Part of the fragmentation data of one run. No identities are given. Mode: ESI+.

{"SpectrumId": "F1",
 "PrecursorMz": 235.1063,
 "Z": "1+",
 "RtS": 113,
 "ions": {"111.0533": 19, "113.9635": 2, "131.9738": 2, "148.9893": 1, "151.0387": 48, "207.0320": 3, "229.9277": 2, "235.1057": 100}}

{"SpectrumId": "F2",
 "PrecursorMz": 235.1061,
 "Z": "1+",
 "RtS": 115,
 "ions": {"84.0679": 1, "111.0533": 16, "131.9743": 2, "151.0387": 46, "229.9277": 2, "235.1057": 100}}

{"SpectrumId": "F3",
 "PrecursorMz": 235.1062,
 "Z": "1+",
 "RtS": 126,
 "ions": {"83.0858": 1, "111.0532": 16, "131.9735": 2, "151.0386": 50, "163.0047": 2, "207.0310": 13, "229.9279": 1, "235.1056": 100}}

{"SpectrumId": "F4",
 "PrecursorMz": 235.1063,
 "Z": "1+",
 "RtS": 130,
 "ions": {"83.0850": 4, "111.0533": 18, "113.9636": 1, "131.9740": 2, "151.0387": 50, "161.0669": 1, "163.0045": 3, "207.0313": 12, "229.9272": 2, "235.1057": 100}}

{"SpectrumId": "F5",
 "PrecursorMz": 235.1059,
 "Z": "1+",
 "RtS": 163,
 "ions": {"111.0532": 16, "131.9740": 1, "151.0385": 48, "229.9256": 1, "235.1055": 100}}

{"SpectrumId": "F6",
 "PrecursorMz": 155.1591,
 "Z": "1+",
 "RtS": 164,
 "ions": {"91.0539": 15, "92.0602": 27, "121.0978": 76, "155.1589": 100}}

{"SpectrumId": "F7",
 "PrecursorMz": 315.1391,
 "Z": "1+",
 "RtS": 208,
 "ions": {"127.1309": 8, "149.1129": 6, "154.1088": 6, "170.0856": 14, "171.1205": 30, "192.8485": 2, "193.1024": 100, "315.1402": 70}}

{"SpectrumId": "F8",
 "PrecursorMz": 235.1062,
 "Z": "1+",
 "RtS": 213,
 "ions": {"111.0532": 17, "125.9074": 1, "131.9737": 1, "151.0385": 48, "235.1059": 100}}

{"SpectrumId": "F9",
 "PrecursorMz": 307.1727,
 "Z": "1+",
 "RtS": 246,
 "ions": {"185.1361": 100, "186.1395": 8, "307.1727": 73}}

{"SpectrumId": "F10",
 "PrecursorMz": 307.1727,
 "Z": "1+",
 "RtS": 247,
 "ions": {"185.1359": 100, "186.1392": 8, "307.1722": 77}}

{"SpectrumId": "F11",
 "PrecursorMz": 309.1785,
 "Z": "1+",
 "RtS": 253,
 "ions": {"105.0333": 1, "185.1358": 26, "186.1393": 32, "187.1415": 33, "277.1516": 1, "309.1779": 100}}

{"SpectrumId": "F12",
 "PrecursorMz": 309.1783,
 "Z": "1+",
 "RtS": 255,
 "ions": {"85.0841": 1, "153.1100": 1, "185.1359": 26, "186.1394": 33, "187.1415": 35, "277.1529": 1, "309.1782": 100}}

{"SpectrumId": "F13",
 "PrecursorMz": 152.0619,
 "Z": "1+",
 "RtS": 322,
 "ions": {"103.0539": 1, "127.0546": 1, "128.0574": 1, "145.0646": 2, "146.0679": 2, "152.0618": 100}}

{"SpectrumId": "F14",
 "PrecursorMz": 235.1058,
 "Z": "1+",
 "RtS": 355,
 "ions": {"75.0557": 1, "111.0531": 24, "151.0385": 70, "217.1721": 5, "235.1067": 100}}

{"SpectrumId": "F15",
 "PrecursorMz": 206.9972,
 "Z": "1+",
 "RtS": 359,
 "ions": {"66.9719": 3, "69.9932": 3, "77.9292": 4, "79.1123": 5, "85.0601": 4, "112.9392": 3, "133.9746": 3, "165.0905": 9, "165.1123": 4, "172.0282": 10, "189.0896": 9, "206.9966": 100}}

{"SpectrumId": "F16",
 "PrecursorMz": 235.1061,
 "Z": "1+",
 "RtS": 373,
 "ions": {"62.0268": 1, "87.9929": 1, "101.0181": 1, "111.0534": 18, "116.1199": 1, "122.0799": 1, "151.0388": 47, "207.0550": 1, "229.1439": 1, "229.9267": 2, "235.1062": 100}}

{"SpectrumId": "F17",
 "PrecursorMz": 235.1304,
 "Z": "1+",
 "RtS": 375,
 "ions": {"57.0000": 2, "58.8910": 2, "66.9446": 2, "69.9818": 2, "70.0434": 2, "83.0392": 2, "111.0533": 34, "113.9633": 2, "119.8798": 2, "151.0386": 100, "153.0321": 2, "163.1245": 7, "177.0315": 2, "207.0533": 2, "229.9288": 4, "230.0682": 2, "235.1308": 43}}

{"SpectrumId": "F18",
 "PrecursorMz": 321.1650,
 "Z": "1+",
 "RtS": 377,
 "ions": {"71.9096": 1, "124.0463": 1, "135.0376": 1, "201.7716": 1, "221.9968": 1, "223.7860": 1, "233.1508": 31, "251.1617": 1, "259.1663": 9, "261.1084": 1, "263.1263": 1, "263.1629": 1, "275.1618": 7, "282.9348": 1, "303.1561": 10, "321.1664": 100}}

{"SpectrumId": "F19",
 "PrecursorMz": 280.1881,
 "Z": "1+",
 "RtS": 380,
 "ions": {"62.8887": 4, "74.9963": 5, "92.1263": 4, "143.1828": 4, "152.0205": 5, "194.9374": 5, "235.1389": 13, "263.1998": 5, "280.1884": 100}}

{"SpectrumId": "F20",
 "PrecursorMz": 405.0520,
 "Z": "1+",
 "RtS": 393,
 "ions": {"51.9678": 4, "82.9708": 4, "140.1167": 4, "325.1252": 5, "405.0506": 100}}

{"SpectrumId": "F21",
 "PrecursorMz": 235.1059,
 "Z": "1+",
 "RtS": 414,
 "ions": {"51.0448": 1, "78.0027": 1, "89.0821": 1, "111.0531": 17, "123.9968": 1, "129.0236": 1, "137.9518": 1, "151.0386": 47, "156.9420": 1, "191.9944": 1, "207.0536": 1, "209.8023": 1, "224.0227": 1, "224.0996": 1, "235.1059": 100}}

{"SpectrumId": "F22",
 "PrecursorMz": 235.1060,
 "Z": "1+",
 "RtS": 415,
 "ions": {"58.9669": 1, "72.9273": 1, "84.8771": 1, "108.9136": 1, "111.0532": 16, "125.8742": 1, "141.9535": 1, "151.0386": 48, "168.1546": 1, "182.0735": 1, "207.0533": 2, "213.1180": 1, "218.1053": 1, "230.0605": 1, "235.1060": 100}}

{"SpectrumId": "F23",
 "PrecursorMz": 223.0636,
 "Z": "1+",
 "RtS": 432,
 "ions": {"98.9324": 8, "116.1252": 7, "130.1099": 9, "173.9759": 8, "205.1240": 7, "207.0330": 14, "223.0621": 100}}

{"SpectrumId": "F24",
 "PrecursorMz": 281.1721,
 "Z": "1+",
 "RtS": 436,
 "ions": {"50.9249": 1, "57.9154": 1, "59.9328": 1, "79.0938": 1, "86.8910": 1, "110.0055": 1, "170.8606": 1, "171.0624": 22, "180.0762": 1, "198.9679": 6, "216.9783": 12, "245.1520": 5, "261.3174": 1, "281.1717": 100}}

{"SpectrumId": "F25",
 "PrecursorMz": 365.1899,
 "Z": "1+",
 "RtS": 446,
 "ions": {"53.9319": 5, "72.0955": 9, "162.9553": 6, "173.1746": 6, "179.1029": 21, "182.8331": 6, "193.0830": 31, "223.0925": 19, "231.2169": 7, "237.0669": 21, "249.7180": 6, "305.1700": 19, "319.1879": 6, "323.7208": 6, "359.9395": 6, "365.1905": 100}}

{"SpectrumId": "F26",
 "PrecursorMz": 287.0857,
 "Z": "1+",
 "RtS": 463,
 "ions": {"69.9856": 2, "100.0751": 19, "117.8791": 2, "138.0046": 2, "167.1511": 2, "177.0660": 3, "187.0094": 7, "226.7456": 2, "257.8193": 2, "258.0207": 2, "287.0852": 100}}

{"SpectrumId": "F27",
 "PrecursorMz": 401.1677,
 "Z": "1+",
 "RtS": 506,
 "ions": {"52.9735": 15, "64.0238": 16, "68.0760": 15, "79.0772": 19, "83.0940": 17, "160.0202": 18, "203.0202": 18, "220.1708": 17, "231.0768": 20, "247.7471": 17, "255.2599": 19, "261.2326": 19, "289.0461": 39, "294.3148": 18, "297.2253": 17, "307.2109": 18, "345.1084": 100}}

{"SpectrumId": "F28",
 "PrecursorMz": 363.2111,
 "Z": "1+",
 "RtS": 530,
 "ions": {"53.9286": 4, "61.9557": 5, "109.8547": 4, "163.8377": 6, "253.2676": 5, "305.2068": 14, "363.2114": 100}}

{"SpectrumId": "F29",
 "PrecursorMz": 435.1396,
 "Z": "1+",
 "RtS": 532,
 "ions": {"52.9212": 5, "52.9436": 5, "71.9242": 4, "97.8628": 4, "128.8463": 4, "155.0726": 4, "167.9073": 4, "235.1010": 4, "262.2553": 5, "353.0350": 10, "355.0326": 6, "359.2199": 10, "369.0801": 16, "372.2870": 5, "389.1081": 34, "394.1109": 9, "407.1177": 100, "412.1234": 91, "430.1335": 73, "435.1348": 6}}

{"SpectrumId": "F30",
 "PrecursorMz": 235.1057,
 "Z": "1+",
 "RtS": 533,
 "ions": {"111.0535": 22, "151.0389": 57, "152.0423": 2, "235.1060": 100}}

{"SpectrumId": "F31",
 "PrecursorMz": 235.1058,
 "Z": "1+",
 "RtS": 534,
 "ions": {"111.0534": 18, "151.0388": 48, "152.0422": 2, "235.1057": 100}}

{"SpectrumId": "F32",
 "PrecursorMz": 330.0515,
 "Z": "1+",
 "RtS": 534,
 "ions": {"289.0233": 4, "307.0353": 79, "325.0458": 100, "330.0511": 17}}

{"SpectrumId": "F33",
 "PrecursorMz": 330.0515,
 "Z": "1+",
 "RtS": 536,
 "ions": {"289.0222": 5, "307.0350": 66, "325.0457": 100, "330.0510": 15}}

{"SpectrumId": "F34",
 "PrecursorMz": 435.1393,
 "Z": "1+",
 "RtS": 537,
 "ions": {"351.0690": 2, "369.0809": 4, "371.0966": 2, "389.1068": 16, "394.1111": 11, "407.1177": 57, "412.1231": 100, "430.1339": 78, "435.1393": 12}}

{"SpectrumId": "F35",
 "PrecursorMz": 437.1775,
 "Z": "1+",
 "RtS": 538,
 "ions": {"191.0366": 5, "207.0323": 3, "207.9904": 3, "232.0750": 9, "233.0823": 23, "246.0897": 10, "247.0978": 6, "249.0796": 3, "273.1148": 4, "274.1220": 4, "275.1318": 3, "311.1528": 3, "313.0419": 3, "334.1665": 30, "352.1774": 5, "357.1825": 3, "391.1079": 5, "396.1104": 8, "409.1160": 20, "414.1224": 50, "427.1274": 3, "432.1335": 100}}

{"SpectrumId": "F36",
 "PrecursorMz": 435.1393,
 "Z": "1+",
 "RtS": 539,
 "ions": {"351.0710": 3, "353.0843": 2, "367.0662": 2, "369.0811": 9, "371.0933": 3, "387.0950": 2, "389.1074": 25, "394.1106": 9, "407.1181": 100, "412.1233": 87, "430.1341": 63, "435.1389": 10}}

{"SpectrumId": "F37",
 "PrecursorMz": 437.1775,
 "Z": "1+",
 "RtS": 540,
 "ions": {"193.0147": 4, "205.0512": 7, "217.0516": 4, "218.0598": 22, "219.0672": 40, "231.0663": 6, "232.0750": 41, "233.0835": 11, "273.1138": 8, "274.1225": 13, "299.0239": 7, "311.0237": 12, "313.0389": 7, "334.1658": 6, "353.0707": 6, "371.0798": 7, "391.1036": 9, "396.1128": 8, "409.1165": 67, "414.1232": 44, "427.1279": 7, "432.1334": 100}}

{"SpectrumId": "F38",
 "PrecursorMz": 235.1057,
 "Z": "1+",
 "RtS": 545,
 "ions": {"111.0532": 17, "151.0386": 46, "235.1055": 100}}

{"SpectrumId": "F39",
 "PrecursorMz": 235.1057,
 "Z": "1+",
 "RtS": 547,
 "ions": {"111.0531": 16, "151.0385": 44, "235.1053": 100}}

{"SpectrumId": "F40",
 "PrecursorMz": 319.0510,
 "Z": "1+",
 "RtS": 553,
 "ions": {"58.0370": 4, "66.9104": 7, "75.0759": 4, "80.9671": 4, "125.1329": 4, "126.0195": 5, "129.9232": 5, "199.8230": 4, "224.9320": 7, "271.7411": 4, "272.8551": 7, "283.3447": 5, "305.0260": 5, "319.0508": 100}}

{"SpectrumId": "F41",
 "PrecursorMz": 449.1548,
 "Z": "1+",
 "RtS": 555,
 "ions": {"60.9795": 4, "61.0603": 4, "67.0254": 5, "201.0589": 5, "206.8433": 4, "210.2641": 4, "228.7615": 4, "239.9469": 5, "309.3319": 5, "359.8098": 5, "369.0797": 5, "383.0979": 14, "403.1223": 21, "408.1289": 14, "421.1328": 100, "426.1384": 95, "444.1490": 89, "449.1502": 9}}

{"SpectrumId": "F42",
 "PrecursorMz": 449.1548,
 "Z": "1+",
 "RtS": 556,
 "ions": {"206.7727": 4, "267.9941": 5, "317.7581": 4, "332.0438": 5, "361.1751": 5, "383.0977": 12, "385.1139": 5, "403.1237": 22, "408.1262": 18, "421.1333": 100, "426.1385": 96, "444.1500": 85, "449.1537": 10}}

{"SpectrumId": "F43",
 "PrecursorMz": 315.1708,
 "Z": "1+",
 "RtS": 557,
 "ions": {"114.9612": 4, "115.9674": 2, "153.1022": 4, "154.1084": 50, "155.1120": 4, "170.0855": 90, "171.0891": 7, "181.0865": 2, "186.1648": 4, "315.1707": 100}}

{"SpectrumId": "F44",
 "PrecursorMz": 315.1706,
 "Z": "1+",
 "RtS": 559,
 "ions": {"114.9613": 3, "153.1023": 3, "154.1085": 34, "170.0856": 64, "171.0892": 3, "181.0866": 2, "186.1649": 3, "315.1709": 100}}

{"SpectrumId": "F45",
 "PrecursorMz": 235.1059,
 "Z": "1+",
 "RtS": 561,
 "ions": {"111.0531": 15, "151.0385": 45, "179.1063": 2, "235.1054": 100}}

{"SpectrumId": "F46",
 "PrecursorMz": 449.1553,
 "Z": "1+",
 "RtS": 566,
 "ions": {"365.0867": 3, "383.0963": 8, "385.1113": 3, "403.1227": 24, "408.1268": 12, "421.1338": 91, "426.1389": 100, "444.1496": 82, "449.1549": 15}}

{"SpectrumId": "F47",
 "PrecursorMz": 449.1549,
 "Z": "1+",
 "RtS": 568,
 "ions": {"365.0879": 2, "367.0976": 3, "383.0971": 12, "401.1069": 2, "403.1224": 24, "408.1276": 6, "421.1337": 100, "426.1390": 49, "444.1496": 42, "449.1538": 7}}

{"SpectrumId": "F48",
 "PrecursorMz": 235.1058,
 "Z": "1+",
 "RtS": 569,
 "ions": {"111.0532": 17, "151.0385": 47, "235.1055": 100}}

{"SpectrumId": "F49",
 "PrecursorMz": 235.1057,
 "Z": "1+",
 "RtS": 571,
 "ions": {"111.0532": 17, "151.0386": 45, "179.1066": 1, "235.1055": 100}}

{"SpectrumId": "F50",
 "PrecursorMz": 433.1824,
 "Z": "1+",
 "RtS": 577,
 "ions": {"52.0490": 8, "62.9679": 10, "106.9611": 9, "134.0121": 11, "185.8635": 9, "200.8413": 8, "244.1376": 11, "251.7911": 10, "261.9332": 10, "313.1634": 10, "345.2742": 29, "373.1815": 9, "375.2498": 53, "415.2729": 100}}

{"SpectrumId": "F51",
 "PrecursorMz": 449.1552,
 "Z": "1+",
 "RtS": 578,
 "ions": {"109.0528": 2, "117.8401": 2, "130.0026": 2, "133.0629": 2, "174.0305": 2, "182.8316": 2, "276.1067": 2, "291.2305": 2, "292.7206": 2, "367.1036": 4, "367.2082": 7, "379.0853": 2, "383.0978": 14, "385.1120": 5, "400.9791": 2, "401.1046": 5, "403.1225": 32, "421.1344": 100, "426.1386": 14, "444.1509": 9}}

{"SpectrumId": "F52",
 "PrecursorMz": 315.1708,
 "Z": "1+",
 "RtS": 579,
 "ions": {"114.9609": 3, "153.1020": 2, "154.1082": 31, "170.0853": 63, "181.0859": 2, "186.1640": 3, "283.1136": 1, "315.1703": 100}}

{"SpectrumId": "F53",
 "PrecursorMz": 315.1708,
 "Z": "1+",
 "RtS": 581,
 "ions": {"114.9608": 3, "153.1016": 2, "154.1081": 34, "165.0544": 2, "170.0853": 59, "181.0860": 2, "186.1646": 3, "315.1703": 100}}

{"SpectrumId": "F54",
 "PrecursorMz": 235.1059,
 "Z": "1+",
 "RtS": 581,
 "ions": {"111.0532": 17, "151.0386": 45, "235.1056": 100}}

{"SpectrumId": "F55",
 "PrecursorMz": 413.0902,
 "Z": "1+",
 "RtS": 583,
 "ions": {"78.9437": 11, "128.8595": 10, "137.1623": 10, "148.9433": 11, "175.7996": 10, "178.8930": 12, "203.8416": 12, "212.0031": 11, "244.1464": 10, "252.1272": 10, "301.0671": 37, "302.1759": 18, "356.9099": 22, "413.0892": 100}}

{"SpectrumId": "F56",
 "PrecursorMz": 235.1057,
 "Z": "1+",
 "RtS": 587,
 "ions": {"111.0532": 17, "151.0386": 45, "235.1055": 100}}

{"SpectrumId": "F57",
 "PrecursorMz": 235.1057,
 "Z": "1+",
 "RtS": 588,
 "ions": {"111.0531": 15, "151.0384": 48, "235.1052": 100}}

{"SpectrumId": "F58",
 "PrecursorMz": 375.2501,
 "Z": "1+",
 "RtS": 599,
 "ions": {"50.0009": 1, "83.9917": 1, "89.9640": 1, "92.9848": 1, "109.1008": 1, "140.9813": 1, "187.0104": 1, "197.8272": 1, "231.2042": 1, "325.3407": 1, "333.3136": 1, "345.1900": 2, "375.2490": 100}}

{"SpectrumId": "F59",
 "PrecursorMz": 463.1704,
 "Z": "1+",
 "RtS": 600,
 "ions": {"291.2290": 7, "349.2697": 9, "363.2855": 7, "381.1233": 3, "397.1121": 12, "399.1344": 2, "405.2952": 3, "415.1231": 3, "417.1382": 22, "420.1302": 2, "422.1470": 3, "435.1490": 100, "440.1546": 27, "458.1653": 24}}

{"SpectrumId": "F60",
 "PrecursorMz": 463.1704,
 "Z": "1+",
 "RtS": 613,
 "ions": {"61.9500": 2, "61.9542": 2, "63.0026": 3, "69.0526": 2, "113.0523": 2, "139.8237": 3, "170.8128": 2, "198.1656": 2, "212.0059": 2, "312.9456": 2, "379.0913": 3, "381.1161": 7, "389.2991": 5, "397.1122": 16, "399.1304": 10, "417.0913": 2, "417.1383": 47, "426.1270": 2, "435.1489": 100, "437.5295": 2, "440.1535": 10, "458.1633": 5}}

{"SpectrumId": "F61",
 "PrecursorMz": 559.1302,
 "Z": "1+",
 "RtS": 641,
 "ions": {"80.8718": 2, "80.9474": 2, "102.9013": 2, "128.8993": 2, "135.9330": 2, "141.1255": 2, "188.0733": 3, "203.1917": 2, "207.8039": 2, "258.9199": 2, "385.1766": 32, "403.1816": 2, "471.4118": 4, "497.4269": 3, "501.3935": 2, "555.0457": 2, "559.1293": 100}}

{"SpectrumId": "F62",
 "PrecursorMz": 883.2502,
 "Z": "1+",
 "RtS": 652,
 "ions": {"76.8961": 59, "76.9007": 52, "79.0368": 57, "159.1326": 58, "164.9088": 57, "182.0277": 69, "215.1775": 100, "217.0476": 69, "233.2134": 59, "289.0477": 66, "451.2850": 60, "454.8669": 65, "502.3526": 75, "676.6989": 64, "814.9308": 64, "866.4280": 61}}

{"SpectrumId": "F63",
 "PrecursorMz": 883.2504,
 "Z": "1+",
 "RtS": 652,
 "ions": {"59.8966": 58, "59.9657": 66, "186.7776": 67, "220.8217": 61, "324.6574": 72, "494.7977": 64, "522.3905": 70, "549.4011": 68, "554.6429": 71, "611.1755": 62, "688.1268": 64, "697.0568": 100, "801.4995": 70, "820.6705": 65}}

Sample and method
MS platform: LTQ Orbitrap Elite
Run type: blank
Method: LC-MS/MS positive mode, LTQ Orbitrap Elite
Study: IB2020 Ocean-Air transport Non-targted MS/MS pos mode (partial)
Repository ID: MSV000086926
